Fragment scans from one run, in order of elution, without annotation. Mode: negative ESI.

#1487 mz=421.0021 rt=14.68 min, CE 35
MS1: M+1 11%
191.0572 100
221.0014 20
333.0679 4
377.1228 13
402.9143 3

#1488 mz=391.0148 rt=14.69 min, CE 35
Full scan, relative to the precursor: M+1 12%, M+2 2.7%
136.9895 15
155.1727 48
191.0722 100
192.0536 89
193.8815 16
198.9656 29
199.7812 33
206.1793 9
214.0001 52
243.0784 13
257.9175 24
283.9084 23
294.0415 22
304.0584 9
329.2683 23
345.9731 44
348.1445 38
349.0716 15

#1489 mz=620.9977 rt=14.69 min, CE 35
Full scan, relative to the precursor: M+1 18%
242.1189 17
285.2037 14
411.0210 18
421.0967 47
429.1827 100
430.1939 72
431.2057 15
472.2958 29
499.1472 40
504.5267 21
523.1230 19
544.1631 14
545.0740 14
577.0424 25
588.5214 34
589.1808 35
602.3192 60
603.4083 17

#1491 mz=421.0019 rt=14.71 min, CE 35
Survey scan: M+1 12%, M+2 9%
191.0261 100
221.0435 7
377.1131 4
403.0777 3

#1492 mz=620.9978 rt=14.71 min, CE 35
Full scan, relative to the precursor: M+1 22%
286.0092 11
403.3384 6
408.1198 12
412.3079 19
420.6671 3
421.3055 20
428.0673 5
429.1088 100
430.5269 4
458.0710 8
459.3416 7
485.0059 7
499.5065 25
544.4609 33
577.2545 5
588.4072 49
602.4787 13
603.4626 5

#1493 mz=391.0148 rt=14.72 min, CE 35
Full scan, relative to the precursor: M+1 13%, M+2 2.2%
112.0940 12
154.9912 15
155.9471 5
167.8875 9
191.0535 100
192.0525 75
198.9501 93
200.0087 56
214.0112 4
217.0392 16
218.2108 4
257.9270 14
287.9370 6
302.0076 14
330.1313 9
345.9685 11
348.1186 33
373.9530 12

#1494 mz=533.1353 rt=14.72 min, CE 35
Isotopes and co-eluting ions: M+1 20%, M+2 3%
195.9186 19
253.8994 10
297.2397 10
341.9072 86
414.5037 31
435.9205 100
445.9064 35
490.2267 33
516.2559 21

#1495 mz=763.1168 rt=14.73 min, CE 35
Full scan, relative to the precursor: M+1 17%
421.0377 100
690.7497 14

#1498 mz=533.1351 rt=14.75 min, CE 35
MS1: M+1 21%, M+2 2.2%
287.2064 16
298.0791 9
304.0132 12
340.9105 6
341.9816 42
370.3001 10
436.1129 100
489.9168 17
516.1714 2

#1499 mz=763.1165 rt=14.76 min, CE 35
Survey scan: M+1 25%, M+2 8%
259.1994 16
421.2126 100
496.9646 16
563.2436 27
571.3436 20
572.1174 100
664.4338 64
676.4362 56
719.2353 13

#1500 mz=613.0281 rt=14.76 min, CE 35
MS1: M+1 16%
306.0872 4
317.0756 2
403.0532 10
421.1187 100

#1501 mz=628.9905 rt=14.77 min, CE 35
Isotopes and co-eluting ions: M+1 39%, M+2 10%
199.0169 4
286.0744 2
292.1703 5
323.3120 9
410.2535 6
429.0305 4
436.9404 100
437.7481 11
481.5538 5
525.1353 6
531.2984 8
548.0750 8
585.3251 9
610.1757 9

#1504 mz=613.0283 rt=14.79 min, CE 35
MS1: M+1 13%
307.2349 4
317.0800 3
402.9469 5
413.1362 3
421.1385 100
525.7568 3
594.2424 4

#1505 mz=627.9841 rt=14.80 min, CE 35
287.1415 10
322.0673 19
393.2712 8
402.8730 22
429.0621 7
436.9829 100
525.1786 8
531.3244 7
538.1013 8
541.3763 24
544.0666 4
583.7831 8
611.2943 18

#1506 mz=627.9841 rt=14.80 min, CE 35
286.0778 66
427.3113 37
428.2343 77
436.3431 42
438.3247 100
493.9482 58
530.1206 23
539.9625 48
609.1249 55

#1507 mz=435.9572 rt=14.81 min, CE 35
199.9137 22
244.0207 6
257.9910 72
285.8542 6
288.0004 10
289.9200 5
301.8228 44
314.1235 2
327.8007 4
329.3728 3
329.9972 6
331.2413 9
331.9581 100
345.7693 27
391.9623 42
400.0627 3
416.7797 3
418.0196 84

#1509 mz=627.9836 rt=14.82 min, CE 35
285.9802 26
428.2977 18
435.9654 100
436.7530 22
437.9852 99
530.0208 62
544.0098 35
609.1417 18
609.9793 8

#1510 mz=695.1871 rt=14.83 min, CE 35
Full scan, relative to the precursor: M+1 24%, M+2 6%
374.0198 53
446.9266 39
485.3109 17
488.0504 61
495.2505 12
503.3224 76
596.9386 100
676.1877 70

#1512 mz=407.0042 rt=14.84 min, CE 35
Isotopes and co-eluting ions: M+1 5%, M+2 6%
199.0235 4
232.9883 32
275.0041 13
285.0826 4
303.0134 100
371.0663 2
389.1438 73

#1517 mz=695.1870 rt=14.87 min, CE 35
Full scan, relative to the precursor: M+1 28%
352.9937 72
461.0662 43
502.7037 27
533.1718 40
566.1615 15
571.9047 7
597.5599 100
621.4333 47
651.0433 51

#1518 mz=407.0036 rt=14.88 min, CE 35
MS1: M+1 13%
191.1049 2
198.9011 2
232.9777 32
275.0527 12
284.9745 4
303.0631 100
370.9302 2
389.1368 74

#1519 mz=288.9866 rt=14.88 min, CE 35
190.9485 100

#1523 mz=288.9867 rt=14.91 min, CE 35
190.9836 100

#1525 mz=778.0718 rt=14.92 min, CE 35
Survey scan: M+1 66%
331.8675 7
435.9512 28
538.0983 11
586.1301 100
679.3221 6
717.2628 3

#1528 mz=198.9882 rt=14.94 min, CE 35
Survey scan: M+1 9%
154.9202 100

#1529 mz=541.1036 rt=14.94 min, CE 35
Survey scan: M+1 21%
156.9226 4
198.9285 100
200.0704 26
297.7884 13
342.2156 23
349.0980 4
350.1591 2
352.1797 3
362.2287 9
426.0374 4
443.8282 100

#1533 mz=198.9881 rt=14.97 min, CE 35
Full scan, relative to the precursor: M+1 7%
154.9163 100

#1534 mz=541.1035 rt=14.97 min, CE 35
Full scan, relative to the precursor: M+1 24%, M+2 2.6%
154.8645 13
156.0489 19
199.0478 100
200.0501 54
243.2546 7
253.8459 2
312.2921 15
341.8885 16
350.1813 14
356.2786 18
362.3219 3
367.1682 5
443.8698 68
469.7923 7
498.2302 4
522.9573 9

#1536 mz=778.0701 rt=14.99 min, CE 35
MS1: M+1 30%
392.0778 3
436.0458 22
453.9349 3
468.1652 4
534.0712 2
553.4080 10
585.6685 16
586.2911 100
679.5496 5

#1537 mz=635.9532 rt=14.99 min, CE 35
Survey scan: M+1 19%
190.9478 7
270.1349 3
407.1411 9
426.1948 10
443.0757 100
444.1189 100
490.1639 16
507.3886 3
537.2689 5
618.4163 2

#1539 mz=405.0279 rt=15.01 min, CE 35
191.0644 100
248.8906 3
283.1432 2
300.9222 7
387.1327 17

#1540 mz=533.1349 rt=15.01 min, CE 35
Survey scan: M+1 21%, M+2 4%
166.8885 3
236.8043 3
239.0034 16
282.8449 4
315.1105 4
323.0896 14
325.0598 7
333.0170 10
342.8627 92
386.9589 2
403.0782 3
404.1441 2
419.0554 5
437.0965 100
490.4166 4
516.9476 5

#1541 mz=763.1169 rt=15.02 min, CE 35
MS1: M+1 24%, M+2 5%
421.1119 52
445.2827 48
529.3408 100
564.1695 12
571.3570 9
572.4443 84
635.4825 36

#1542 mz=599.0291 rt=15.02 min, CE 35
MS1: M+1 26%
199.0582 25
241.0650 31
243.1698 26
286.9489 12
304.9488 14
378.1677 11
406.0898 27
407.0835 100
422.9765 17
437.2930 20
458.1030 9
495.5414 5
509.2355 10
511.0706 7
581.2081 84

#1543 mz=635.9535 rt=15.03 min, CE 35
321.3814 4
355.0861 6
403.9471 11
407.1848 15
424.9684 7
443.0891 92
443.9572 100
536.3000 4
538.1818 6
591.4254 15
618.0733 32

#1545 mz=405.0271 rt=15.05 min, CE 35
190.9864 100
197.0192 3
248.9742 3
301.0747 5
387.1227 20

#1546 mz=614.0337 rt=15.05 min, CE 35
273.8254 3
306.1212 2
359.0566 6
370.1581 3
402.9536 3
421.0564 100
422.0608 77
510.3702 2
516.0963 3
570.4046 7

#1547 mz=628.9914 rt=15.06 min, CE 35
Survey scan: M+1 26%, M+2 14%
229.1520 13
288.0873 64
362.9815 13
419.8121 11
436.9204 12
437.9271 100
450.2449 11
525.1456 18
530.3622 41
538.9940 34
557.0787 13
612.3093 9

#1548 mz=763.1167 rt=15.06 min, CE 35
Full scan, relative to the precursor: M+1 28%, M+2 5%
402.9748 49
482.0029 46
520.0483 51
571.6365 33
590.5430 27
666.1827 100

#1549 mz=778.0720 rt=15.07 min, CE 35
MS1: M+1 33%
333.0158 58
436.0242 36
436.9310 100
547.2865 16
549.3134 7
586.3392 26
587.0985 76
747.0158 9

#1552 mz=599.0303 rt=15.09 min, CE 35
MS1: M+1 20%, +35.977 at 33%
241.0350 9
285.3246 7
386.8441 6
390.9911 20
407.1935 100
436.0369 13
436.7651 3
495.2562 14
500.9579 6
579.7320 19
581.3723 26

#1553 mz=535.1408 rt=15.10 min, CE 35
238.9678 11
323.1429 15
343.0203 100
370.8704 3
402.9720 4
437.0544 75
491.0983 3
517.1052 4

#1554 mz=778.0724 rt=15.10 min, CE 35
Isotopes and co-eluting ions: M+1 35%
269.1141 3
333.0659 5
435.9252 9
437.0867 100
553.1044 20
587.0743 46
759.9772 7

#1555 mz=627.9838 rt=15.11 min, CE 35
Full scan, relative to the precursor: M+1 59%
288.1170 8
316.1292 9
394.4412 16
437.1155 100
438.1763 99
514.4380 31
525.1699 9
531.4134 36
541.9241 34
612.0086 16

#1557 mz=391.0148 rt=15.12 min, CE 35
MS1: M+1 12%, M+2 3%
110.8914 5
172.9785 3
191.0707 68
199.0107 14
216.1992 10
216.9930 100
259.0947 2
301.2084 2
329.0809 3
372.1471 2
373.1028 15

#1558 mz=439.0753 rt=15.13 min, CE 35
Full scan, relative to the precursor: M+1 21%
229.1510 30
230.0998 7
231.0898 31
246.8670 35
259.9695 8
261.1521 7
273.0721 16
289.8233 9
304.8706 9
312.8222 8
313.8746 19
316.8865 32
333.1038 30
335.0861 100
357.6797 12
394.9062 24
403.3067 8
421.0132 40

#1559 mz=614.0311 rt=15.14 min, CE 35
316.8499 4
318.1602 2
403.0757 4
421.1791 100
422.1546 91
493.3403 2
577.4109 5

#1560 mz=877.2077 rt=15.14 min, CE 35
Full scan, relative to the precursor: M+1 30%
431.9865 47
647.3612 100
685.3031 70
778.8470 30

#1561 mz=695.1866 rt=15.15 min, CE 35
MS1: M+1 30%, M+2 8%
414.0005 13
489.8322 4
495.9570 19
502.8935 19
504.1830 100
621.9128 20
677.1227 12
677.8134 27

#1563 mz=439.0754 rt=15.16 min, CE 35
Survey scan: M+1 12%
219.0739 2
230.9931 9
233.1672 8
244.0063 3
271.0162 2
273.0068 5
302.8623 4
304.7035 4
314.8293 4
315.9311 4
317.0555 8
332.9768 6
334.9777 100
365.0082 3
378.3560 4
403.0092 3
418.7836 8
420.9670 51

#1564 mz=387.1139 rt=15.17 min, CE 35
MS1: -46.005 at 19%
341.1443 100

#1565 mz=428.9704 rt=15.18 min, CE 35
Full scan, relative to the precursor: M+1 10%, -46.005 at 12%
154.9975 5
191.0723 85
192.9214 2
199.0284 24
236.9236 100
324.9840 3
384.8635 2
410.1244 3
411.0318 10

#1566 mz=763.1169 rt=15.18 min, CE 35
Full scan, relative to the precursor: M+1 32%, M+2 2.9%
421.0025 13
422.3275 15
474.9700 32
499.1578 100
539.4097 36
564.8425 19
572.6612 16
573.3733 22
575.9052 45
598.7831 28

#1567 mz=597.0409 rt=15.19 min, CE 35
240.9706 12
283.1028 3
301.0311 9
405.0500 100
493.2977 3
498.9590 3

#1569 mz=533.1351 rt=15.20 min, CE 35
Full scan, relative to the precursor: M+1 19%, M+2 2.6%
341.1123 30
402.6797 17
498.1461 100
515.4552 54

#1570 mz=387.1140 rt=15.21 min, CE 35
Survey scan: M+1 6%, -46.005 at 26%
341.1533 100

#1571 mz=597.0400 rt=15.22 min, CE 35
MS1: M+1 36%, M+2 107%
196.9657 2
240.9368 7
301.1130 7
351.3354 2
403.4478 3
405.1516 100
515.1436 10

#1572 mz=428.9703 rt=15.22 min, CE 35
154.9599 5
191.0396 72
192.9574 3
198.9031 13
236.9468 100
383.1113 3
384.7202 4
411.0763 14

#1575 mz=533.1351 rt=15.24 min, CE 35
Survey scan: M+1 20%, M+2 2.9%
190.8450 59
309.2536 26
340.9600 17
415.8129 28
453.2230 29
515.6816 100

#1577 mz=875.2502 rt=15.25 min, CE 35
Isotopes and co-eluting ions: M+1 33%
535.1694 53
684.8602 100
779.0873 64
799.9527 11

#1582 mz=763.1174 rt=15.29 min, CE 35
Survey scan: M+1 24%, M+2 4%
420.9504 100
571.1428 18
589.3126 9
718.8721 4

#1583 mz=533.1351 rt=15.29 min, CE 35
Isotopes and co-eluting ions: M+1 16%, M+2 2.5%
341.8699 23
435.9532 100

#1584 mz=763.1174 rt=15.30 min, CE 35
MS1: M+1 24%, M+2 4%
296.1564 19
423.1368 15
514.9975 16
572.9643 100

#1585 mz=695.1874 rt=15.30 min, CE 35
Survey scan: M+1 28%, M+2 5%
407.2537 43
496.2168 31
567.7228 100

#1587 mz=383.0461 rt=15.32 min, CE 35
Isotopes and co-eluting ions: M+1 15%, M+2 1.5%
111.0373 4
124.8403 11
160.1155 3
191.0235 100
203.2230 4
279.0043 8
321.1989 7
338.9052 8
341.0378 52
365.1505 16

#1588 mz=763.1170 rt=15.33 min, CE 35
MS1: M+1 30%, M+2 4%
317.2368 7
420.9239 100
515.5021 11
571.0484 32

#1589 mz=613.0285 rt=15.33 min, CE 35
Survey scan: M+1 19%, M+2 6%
403.0580 3
421.0867 100

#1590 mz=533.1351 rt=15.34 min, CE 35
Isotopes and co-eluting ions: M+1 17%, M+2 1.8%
237.9498 4
298.1366 6
341.8730 28
435.9901 100

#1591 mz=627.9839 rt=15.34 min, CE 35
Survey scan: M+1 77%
232.8224 4
285.9212 5
333.1219 6
436.4166 23
437.0609 100
466.9610 4
538.0515 2
540.4086 2
582.9363 7
584.3122 8

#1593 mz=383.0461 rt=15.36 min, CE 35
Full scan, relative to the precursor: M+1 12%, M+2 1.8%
110.9865 25
156.9044 15
161.0025 3
172.9324 4
190.9384 100
197.0835 7
212.9637 6
247.2776 8
262.1346 11
271.1385 35
278.9165 3
323.3863 6
336.2840 14
337.1877 4
341.3259 76

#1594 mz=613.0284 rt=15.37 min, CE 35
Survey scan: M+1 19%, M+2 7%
403.1652 4
421.0472 100

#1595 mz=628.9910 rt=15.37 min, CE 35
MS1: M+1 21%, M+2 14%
209.2406 5
305.0880 2
333.1052 12
418.9771 11
436.4640 19
437.0897 100
539.0377 9
540.1877 4
610.1634 5

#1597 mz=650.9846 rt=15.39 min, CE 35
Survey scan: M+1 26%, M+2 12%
459.0234 100

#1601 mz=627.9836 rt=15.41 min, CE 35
436.0213 68
482.0401 37
538.2471 91
539.9403 37
548.1650 19
555.9905 100
583.7578 31
609.3538 93

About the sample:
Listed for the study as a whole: Petroselinum crispum, blank sample
MS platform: LTQ-FT (Thermo Fisher Scientific)
Sample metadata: tissue: root; organism: Petroselinum crispum; treatment: cultivation shelf grown; cultivar: Paramount
Dataset: LC-MS analysis of parsley
